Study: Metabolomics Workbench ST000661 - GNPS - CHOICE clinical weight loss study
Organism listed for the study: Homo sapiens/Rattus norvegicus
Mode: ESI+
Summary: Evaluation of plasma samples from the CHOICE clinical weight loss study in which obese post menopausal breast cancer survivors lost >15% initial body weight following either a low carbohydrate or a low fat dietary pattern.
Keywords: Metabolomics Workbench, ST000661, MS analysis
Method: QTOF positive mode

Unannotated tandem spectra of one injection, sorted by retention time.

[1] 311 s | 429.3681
mz,intensity
429.3690,100
116.9697,68
165.0901,45
371.0498,44
195.0351,30
369.1244,22
134.9807,16
193.0195,16
237.0804,9
205.1259,4

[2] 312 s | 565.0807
mz,intensity
371.0538,100
195.0353,30
329.0060,18
565.0835,9
310.9972,7
353.0451,4
116.9683,3
268.9470,3
294.9981,2
252.9467,1

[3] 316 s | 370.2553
mz,intensity
370.2592,100
162.9464,38
361.2513,24
262.2547,13
118.9196,12
361.2798,7
136.9318,7
225.2564,6
227.1047,4
222.0257,4

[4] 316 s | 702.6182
mz,intensity
184.0742,100
185.0767,35
684.5527,7
700.3289,6
125.0008,5
86.0983,2

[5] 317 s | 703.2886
mz,intensity
184.0736,100
185.0770,30
125.0010,8
684.5591,7
700.3329,3
86.0988,3
685.5579,2
519.4997,2
263.2711,1
186.0765,1

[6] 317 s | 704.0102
mz,intensity
184.0734,100
185.0762,30
186.0790,9
125.0010,5
685.5557,4
701.3315,3
86.0970,3

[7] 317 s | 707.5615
mz,intensity
707.5669,100
648.4940,22
524.4996,12
494.4956,4
518.4974,3
524.5211,3
500.4824,2
184.0751,1
185.0875,1
86.0991,1

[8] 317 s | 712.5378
mz,intensity
712.5414,100
184.0734,25
664.4771,20
701.5735,11
500.4811,10
683.0035,8
524.4984,7
518.4843,7
701.5362,6
648.4933,6

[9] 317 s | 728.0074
mz,intensity
518.4879,100
500.4793,78
184.0758,33
518.2706,7

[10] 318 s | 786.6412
mz,intensity
786.6489,100
184.0745,15
86.0981,10
715.5842,6
677.4830,3
198.0856,3
728.5292,1
723.5652,1
642.4206,1
56.0545,1

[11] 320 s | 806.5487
mz,intensity
806.5568,100
661.4669,38
184.0736,25
724.5427,4
760.5550,3
706.4684,3
550.3456,2
660.4627,2
606.4110,2
693.4535,2

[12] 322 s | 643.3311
mz,intensity
448.9936,100
449.0127,13
272.9781,10
524.9787,9
195.0362,8

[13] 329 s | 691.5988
mz,intensity
184.0733,100
185.0767,32
186.0782,15
673.5554,6
689.3978,3
125.0009,2

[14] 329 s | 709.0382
mz,intensity
709.0325,100
669.4306,17
184.0715,13
489.4755,12
679.5296,10
185.0765,9
488.4898,8
507.4964,5

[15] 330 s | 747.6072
mz,intensity
747.6026,100
689.5576,52
184.0732,42
729.5821,2
575.5026,2
546.5200,2
125.0034,2
491.3725,2
742.5729,1
86.0951,1

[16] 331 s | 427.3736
mz,intensity
427.3715,100
185.1178,88
232.9949,33
343.1875,23
409.3430,11
217.0161,11
203.1261,11
165.0886,10
232.9839,10
344.1957,7

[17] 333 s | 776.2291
mz,intensity
776.2310,100
355.0688,45
371.0996,38
184.0730,31
445.1212,27
741.1946,19
281.0505,19
730.5375,17
429.0861,16
503.1077,15

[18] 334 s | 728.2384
mz,intensity
184.0736,100
185.0856,10
124.9980,4
98.9857,2
709.5522,2
166.0608,2
526.5097,1

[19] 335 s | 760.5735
mz,intensity
760.5766,100
184.0738,43
577.5015,2
701.4713,2
522.3699,2
125.0030,1
580.5274,1
186.0786,1
526.3333,1
86.0966,1

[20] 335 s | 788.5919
mz,intensity
730.5387,100
788.5917,24
184.0732,18
594.4834,2

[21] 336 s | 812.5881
mz,intensity
754.5369,100
184.0737,50
752.5215,15
693.4373,8
752.5427,6
502.3329,5
804.5687,4
219.1757,3
627.5254,3
601.5312,3

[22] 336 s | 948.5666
mz,intensity
754.5383,100
948.5751,15
184.0740,10
888.4960,3
695.4535,3
754.6050,3
888.4224,1

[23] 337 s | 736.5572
mz,intensity
184.0750,100
595.4628,61
595.4853,59
553.4783,48
547.4670,30

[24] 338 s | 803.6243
mz,intensity
219.1747,100
220.1779,75
786.5317,30
221.1807,20
744.4644,10
620.4716,9
184.0736,5
730.4662,4
203.1427,2
801.0059,2

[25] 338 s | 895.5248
mz,intensity
895.5179,100
701.5599,27
835.5207,20
778.5521,16
627.4931,10
283.0191,8
776.4438,5
304.0212,5
835.4435,3
184.0713,3

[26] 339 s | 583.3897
mz,intensity
219.1747,100
583.3832,62
371.0559,23
195.0368,23
389.0596,12
329.0082,3
203.1442,3
565.0898,3
116.9692,3
310.9943,2

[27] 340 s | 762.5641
mz,intensity
762.5570,100
621.4877,22
184.0739,16
573.4918,4
703.4885,3
579.4940,2
756.5502,2
704.5176,1
476.3182,1
449.2673,1

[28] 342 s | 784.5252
mz,intensity
219.1739,100
184.0724,54
784.5175,38
782.0746,11
185.0752,9
741.4476,5
186.0742,4
726.5441,3
643.4851,3
601.4938,3

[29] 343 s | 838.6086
mz,intensity
780.5519,100
838.5970,17
184.0737,15
578.5170,4
778.5154,3
502.3297,2
778.5478,2
719.4465,1
668.4212,1

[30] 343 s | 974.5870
mz,intensity
780.5539,100
974.5820,30
184.0731,10
756.5547,1

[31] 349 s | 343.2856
mz,intensity
184.0735,100
264.2699,90
125.0008,24
343.2873,23
86.0992,8
256.2618,7
82.0691,5
236.2339,5
93.0719,3
60.0858,2

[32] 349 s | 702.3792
mz,intensity
184.0737,100
371.1000,9
124.9994,6

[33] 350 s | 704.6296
mz,intensity
184.0743,100
185.0767,34
686.5678,7
125.0009,6
702.3413,5
86.0986,3
166.0636,1

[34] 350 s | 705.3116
mz,intensity
184.0739,100
185.0767,35
125.0010,9
686.5689,6
186.0778,4
86.0971,2
702.3480,2
503.5017,2
687.5785,2
703.6675,1

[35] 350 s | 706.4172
mz,intensity
184.0738,100
185.0768,30
186.0782,22
124.9996,5
187.0825,3
186.0988,2
86.1005,2
704.2913,2
688.5807,2
628.5014,2

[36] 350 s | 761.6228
mz,intensity
703.5751,100
184.0736,45
701.3513,2

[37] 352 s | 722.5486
mz,intensity
722.5486,100
520.5061,10
502.4952,9
693.0159,8
682.4406,2
638.4095,1
692.9825,1
264.2654,1
444.2159,1
280.2618,1

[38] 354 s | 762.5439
mz,intensity
762.5479,100
621.4860,37
704.5781,13
184.0745,9
573.4891,3
703.4663,2
502.3265,2
579.4916,2
703.5084,1
465.3437,1

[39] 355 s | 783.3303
mz,intensity
184.0735,100
185.0757,9
502.3224,5
124.9997,5
781.1102,4
464.3085,3
395.0701,3
780.1022,3
781.0724,2
520.3431,2

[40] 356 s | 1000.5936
mz,intensity
806.5682,100
1000.5961,21
184.0724,11

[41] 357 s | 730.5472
mz,intensity
184.0737,100
185.0763,22
712.5811,5
125.0005,5
728.2742,4
86.0986,2

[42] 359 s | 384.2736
mz,intensity
384.2741,100
375.2670,31
262.2520,25
162.9462,25
222.0191,9
118.9212,5
253.1628,4
184.0736,4
374.0896,3
104.1093,2

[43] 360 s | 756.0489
mz,intensity
756.0517,100
184.0735,60
696.4676,50
572.4722,29
550.4861,14
546.5200,10
571.4716,8
572.4979,8
723.4263,5
528.5014,4

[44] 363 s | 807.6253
mz,intensity
184.0737,100
185.0759,36
805.0115,16
125.0005,9
86.0989,3
184.8550,2
497.3423,2
496.3378,2
166.0626,2
624.5037,1

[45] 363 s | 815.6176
mz,intensity
806.5672,100
807.5728,100
184.0740,49
185.0766,9
780.5432,4
125.0007,4
624.5062,3
674.5135,2

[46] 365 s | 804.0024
mz,intensity
184.0734,100
783.6035,16
473.3430,8
185.0769,8
124.9981,5
461.2849,5
784.6038,4
782.5801,3
164.9957,2
603.5429,2

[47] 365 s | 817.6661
mz,intensity
806.5681,100
184.0736,99
550.3303,28
769.4755,24
645.4884,16
185.0775,13
809.5771,11
759.5728,10
808.5778,9
478.3270,7

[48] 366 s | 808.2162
mz,intensity
184.0739,100
185.0769,15
125.0008,6
805.0082,3
86.0983,2
805.0828,1

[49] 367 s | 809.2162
mz,intensity
184.0737,100
185.0767,23
186.0781,12
125.0012,6
807.5853,3
805.9877,3
86.0980,2
806.5704,2

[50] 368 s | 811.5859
mz,intensity
811.5909,100
184.0732,15
185.0754,5
186.0767,5
809.0062,1
806.5626,1
782.5728,1
187.0834,1
125.0014,1
808.9701,1

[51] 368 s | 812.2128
mz,intensity
806.5677,100
184.0741,94
783.5635,62
805.5514,50
782.5609,49
782.6004,49
783.5379,37
617.9982,33
185.0757,12

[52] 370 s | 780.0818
mz,intensity
184.0737,100
758.5679,73
759.5677,28
125.0007,18
760.5922,14
502.3236,6
575.5021,6
760.5702,4
496.3478,3
166.0618,3

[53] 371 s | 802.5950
mz,intensity
184.0730,100
782.5650,87
802.5887,70
125.0007,22
496.3352,15
478.3292,9
526.3306,8
166.0620,7
184.7744,4
184.8532,3

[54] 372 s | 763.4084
mz,intensity
184.0725,100
186.0762,68
185.0750,56
187.0795,31
185.0926,23
87.1017,8

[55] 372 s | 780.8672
mz,intensity
721.4758,100
597.4862,76
575.5067,18
184.0741,13
146.9815,12
758.5696,7
465.2379,7
778.0866,6
760.5654,4

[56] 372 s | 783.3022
mz,intensity
184.0737,100
125.0005,5
185.0769,4
86.0987,2
780.0816,2
781.0871,1

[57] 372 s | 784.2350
mz,intensity
184.0738,100
185.0763,17
125.0006,6
781.0986,3
86.0987,2

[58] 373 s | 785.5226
mz,intensity
184.0733,100
185.0767,35
186.0775,25
125.0002,4
187.0805,3
783.0908,3

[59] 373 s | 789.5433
mz,intensity
789.5453,100
502.3263,20
478.3344,16
184.0729,11
661.4196,11
787.0472,4
133.1000,2
785.4216,1
772.5633,1
185.0735,1

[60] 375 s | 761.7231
mz,intensity
184.0738,100
185.0766,43
186.0779,33
759.1650,6
187.0810,4
125.0000,3

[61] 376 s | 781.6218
mz,intensity
781.6154,100
184.0732,56
722.4801,29
598.4859,20
576.5053,6
597.4847,5
146.9816,4
721.4767,3
623.4960,2
575.5057,2

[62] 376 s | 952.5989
mz,intensity
758.5684,100
952.5977,18
184.0738,12

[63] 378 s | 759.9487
mz,intensity
184.0741,100
185.0768,18
125.0006,5
757.1667,4
86.0987,2

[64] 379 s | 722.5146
mz,intensity
722.5106,100
359.2632,48
364.2581,30
581.4904,13
361.2760,6
484.2893,3
184.0682,3
704.5031,3
362.2559,3
121.1034,2

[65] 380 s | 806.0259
mz,intensity
184.0724,100
785.5916,66
784.5817,35
747.5795,11
747.5468,6
746.4750,6
623.5118,5

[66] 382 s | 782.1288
mz,intensity
184.0733,100
722.5007,8
124.9977,6
431.1823,4
125.0028,3
185.0769,2
184.0939,2
146.9877,2
86.1014,2

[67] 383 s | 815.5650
mz,intensity
815.5700,100
184.0735,19
526.3322,8
630.5430,6
504.3495,5
812.9384,3
478.3269,3
528.3383,3
812.9908,3
755.4649,2

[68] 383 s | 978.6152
mz,intensity
784.5847,100
978.6130,20
184.0733,11

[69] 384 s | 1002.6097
mz,intensity
808.5847,100
184.0742,13
1002.6207,13
784.6116,4

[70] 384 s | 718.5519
mz,intensity
184.0740,100
577.5104,96
575.5062,21
576.5070,17
185.0751,5
480.3524,2
716.2676,2
125.0010,2
86.0980,2

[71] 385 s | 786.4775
mz,intensity
184.0735,100
185.0762,28
186.0777,10
784.0928,5
125.0004,4

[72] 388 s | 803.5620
mz,intensity
803.5571,100
478.3252,12
184.0697,10
504.3477,5
184.0865,5
552.3387,5
186.0795,4
650.4501,4
640.2588,4
502.3311,3

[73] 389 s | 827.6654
mz,intensity
827.6628,100
184.0730,34
463.3278,6
809.6462,5
769.5848,4
624.4948,1
825.0529,1
524.3118,1
465.3424,1
809.6951,1

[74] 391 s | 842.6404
mz,intensity
784.5814,100
184.0732,20
783.5218,6
785.6055,1
659.5317,1

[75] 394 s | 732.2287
mz,intensity
184.0731,100
125.0007,7
185.0746,4
713.6059,4
165.0881,2
714.6067,2
184.9057,1

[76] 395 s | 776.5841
mz,intensity
776.5922,100
184.0730,67
768.5903,21
386.2749,11
125.0004,9
185.0776,8
387.2779,7
385.2750,5
482.3546,4
391.2805,4

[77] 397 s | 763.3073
mz,intensity
184.0733,100
760.5845,26
185.0762,26
186.0775,12
125.0008,9
761.5914,4
86.0986,2
760.1690,2
504.3519,2
166.0648,2

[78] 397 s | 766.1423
mz,intensity
625.5156,100
184.0728,31
580.5344,21
186.0775,13
185.0755,9
625.5508,7
580.5593,6

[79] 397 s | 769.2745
mz,intensity
760.5875,100
184.0730,98
125.0013,4
185.0775,3
627.5176,3
767.5289,2
627.5451,2
86.0989,2
482.3581,1

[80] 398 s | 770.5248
mz,intensity
184.0732,100
185.0767,25
186.0783,8
761.5840,7
768.1613,3
125.0000,3
760.5831,2

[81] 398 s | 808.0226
mz,intensity
184.0735,100
185.0761,10
124.9970,3
86.0997,2

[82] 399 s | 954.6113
mz,intensity
760.5842,100
954.6112,18
184.0729,13
758.1704,2

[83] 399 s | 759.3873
mz,intensity
184.0738,100
185.0762,14
124.9997,4
740.6206,3
86.0985,1
186.0784,1

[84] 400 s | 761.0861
mz,intensity
184.0740,100
125.0008,7
758.1719,6
86.0989,4
496.3394,2
166.0632,1

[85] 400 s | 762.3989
mz,intensity
184.0739,100
185.0768,27
186.0780,7
125.0007,5
86.0987,2
759.1771,2
760.1849,2
760.5866,1

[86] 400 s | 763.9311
mz,intensity
184.0740,100
185.0770,42
186.0782,30
761.1760,6
187.0813,4
125.0008,4

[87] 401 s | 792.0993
mz,intensity
184.0726,100
385.2722,32
504.3428,21
505.3433,9
651.0226,5
390.2802,4

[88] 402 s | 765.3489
mz,intensity
580.5371,100
579.5372,39
184.0728,14
624.5067,3
185.0761,3
186.0776,2

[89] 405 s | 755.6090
mz,intensity
696.5245,100
614.5142,76
572.5372,74
184.0710,41
613.5146,5

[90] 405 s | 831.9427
mz,intensity
184.0731,100
810.6022,88
772.5657,57
811.6022,49
648.5595,30
772.6036,16
773.5182,16
185.0788,12
648.5757,9
810.5800,8

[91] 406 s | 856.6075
mz,intensity
797.5103,100
673.5175,98
184.0740,65
185.0758,20
835.5871,19
651.5328,13
853.8516,11
513.2399,5
798.5964,5
125.0008,5

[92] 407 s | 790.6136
mz,intensity
790.6108,100
184.0734,25
786.5953,20
185.0758,8
186.0773,6
125.0018,3
524.3750,2
603.5350,1
605.5509,1
187.0819,1

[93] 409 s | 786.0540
mz,intensity
184.0738,100
784.0947,9
124.9995,7
185.0761,6
784.1351,5
524.3707,4
186.0769,3
577.5212,2
784.0756,2
185.1706,2

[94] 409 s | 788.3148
mz,intensity
184.0735,100
185.0765,18
125.0000,5
785.1106,3
786.6060,2
86.0980,2
186.0782,2

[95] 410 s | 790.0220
mz,intensity
184.0732,100
185.0762,40
186.0781,26
124.9999,5
187.0813,4
787.0902,3
86.0993,2

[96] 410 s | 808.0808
mz,intensity
787.6056,100
184.0732,90
786.6002,85
788.6097,32
185.0775,19
186.0800,11
786.6481,5

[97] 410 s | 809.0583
mz,intensity
625.5158,100
749.5056,97
184.0726,72
603.5413,31
146.9831,17
787.5880,6
506.3607,5
502.3321,5

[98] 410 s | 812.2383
mz,intensity
184.0735,100
185.0765,16
125.0006,6
809.0186,3
810.6002,2
86.0985,2

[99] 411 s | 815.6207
mz,intensity
815.6226,100
184.0722,14
186.0765,10
185.0757,6
759.5686,3
188.0819,2
184.9643,1
674.5082,1
187.0825,1
124.9996,1

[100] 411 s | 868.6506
mz,intensity
810.5986,100
184.0730,38
868.6397,7
836.6085,5
603.5387,4
125.0015,3
506.3505,2
502.3289,1
